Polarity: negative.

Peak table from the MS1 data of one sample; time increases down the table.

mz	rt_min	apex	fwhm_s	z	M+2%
325.106	2.31	4.9e1	3	-	-
490.065	2.31	3.8e1	5	-	-
309.106	2.31	3.4e1	4	-	-
644.112	2.31	1.0e1	3	-	-
611.147	2.32	3.7e1	6	-	-
419.119	2.32	7.1e0	3	-	-
147.065	2.33	4.9e1	4	-	-
161.045	2.33	2.3e1	3	-	-
206.977	2.33	1.1e1	3	-	-
1393.412	2.33	6.1e0	4	-	-
284.119	2.34	2.4e1	3	-	-
118.992	2.34	7.1e0	4	-	-
100.931	2.34	5.1e0	4	-	-
128.035	2.34	4.1e0	5	-	-
162.895	2.37	6.1e0	7	-	-
359.022	2.38	1.3e1	5	-	-
134.862	2.38	7.1e0	5	-	-
137.009	2.39	6.0e1	6	-	-
183.015	2.39	2.6e1	4	-	-
483.052	2.40	5.5e1	3	-	-
579.953	2.41	1.1e1	2	-	-
163.036	2.42	4.6e1	3	-	-
116.926	2.42	2.0e1	6	-	-
119.046	2.42	1.7e1	5	-	-
606.076	2.42	8.2e0	5	-	-
819.233	2.42	7.1e0	3	-	-
367.070	2.43	3.2e1	2	-	-
208.060	2.44	3.5e1	3	-	-
142.942	2.44	2.7e1	5	-	-
414.002	2.44	1.3e1	3	-	-
102.945	2.44	1.3e1	10	-	-
611.149	2.45	2.5e1	5	-	-
101.025	2.46	1.4e1	4	-	-
404.060	2.47	3.7e1	4	-	-
161.041	2.47	2.4e1	4	-	-
113.022	2.47	1.8e1	3	-	-
360.013	2.47	1.3e1	5	-	-
159.026	2.47	7.1e0	3	-	-
161.047	2.48	3.2e1	6	-	-
304.078	2.48	1.5e1	3	-	-
132.873	2.49	6.1e0	3	-	-
358.026	2.50	4.3e1	3	-	-
1174.344	2.50	5.0e0	4	-	-
134.987	2.52	7.1e0	5	-	-
359.027	2.53	1.4e1	3	-	-
113.022	2.55	5.1e0	4	-	-
160.896	2.55	5.1e0	11	-	-
171.945	2.55	1.1e1	3	-	-
103.055	2.57	2.1e1	3	-	-
819.258	2.57	8.1e0	4	-	-
147.043	2.58	4.9e1	3	-	-
116.927	2.58	3.0e1	6	-	-
423.013	2.59	3.4e1	3	-	-
152.899	2.59	1.3e1	4	-	-
358.021	2.60	4.5e1	5	-	-
493.018	2.60	3.8e1	4	-	-
495.028	2.60	1.9e1	4	-	-
565.030	2.60	9.1e0	4	-	-
482.000	2.60	8.0e0	4	-	-
162.900	2.60	6.1e0	5	-	-
167.030	2.66	3.6e1	2	-	-
114.052	2.66	2.3e1	3	-	-
103.917	2.66	1.3e1	5	-	-
611.142	2.67	2.3e1	3	-	-
133.052	2.67	1.8e1	4	-	-
183.018	2.68	1.4e1	6	-	-
161.040	2.69	1.0e1	7	-	-
833.291	2.71	2.7e1	4	-	-
565.022	2.71	8.1e0	3	-	-
218.099	2.72	4.9e1	4	-	-
727.186	2.73	4.9e1	2	-	-
1049.275	2.76	1.6e1	3	-	-
195.967	2.76	1.1e1	2	-	-
477.035	2.77	1.6e1	4	-	-
279.950	2.77	4.1e1	4	-	-
182.044	2.77	1.6e1	3	-	-
306.072	2.77	1.2e1	4	-	-
385.066	2.79	1.3e1	3	-	-
339.113	2.81	3.0e1	3	-	-
375.055	2.82	2.2e1	5	-	-
360.013	2.83	3.0e1	3	-	-
613.142	2.83	6.1e0	3	-	-
383.945	2.84	5.8e1	3	-	-
385.945	2.84	3.8e1	3	-	-
152.896	2.84	7.1e0	5	-	-
132.867	2.86	7.6e0	7	-	-
146.934	2.89	7.1e0	8	-	-
102.947	2.91	1.8e1	9	-	-
170.836	2.91	5.1e0	6	-	-
611.140	2.94	1.1e1	6	-	-
173.872	2.96	6.1e0	6	-	-
387.064	2.97	3.3e1	3	-	-
183.014	2.98	1.9e1	9	-	-
203.972	2.99	1.0e1	3	-	-
162.984	2.99	9.1e0	5	-	-
117.931	2.99	6.7e0	4	-	-
403.047	3.00	2.7e1	2	-	-
134.864	3.01	1.3e1	10	-	-
1153.394	3.02	2.7e1	3	-	-
359.010	3.02	6.1e0	4	-	-
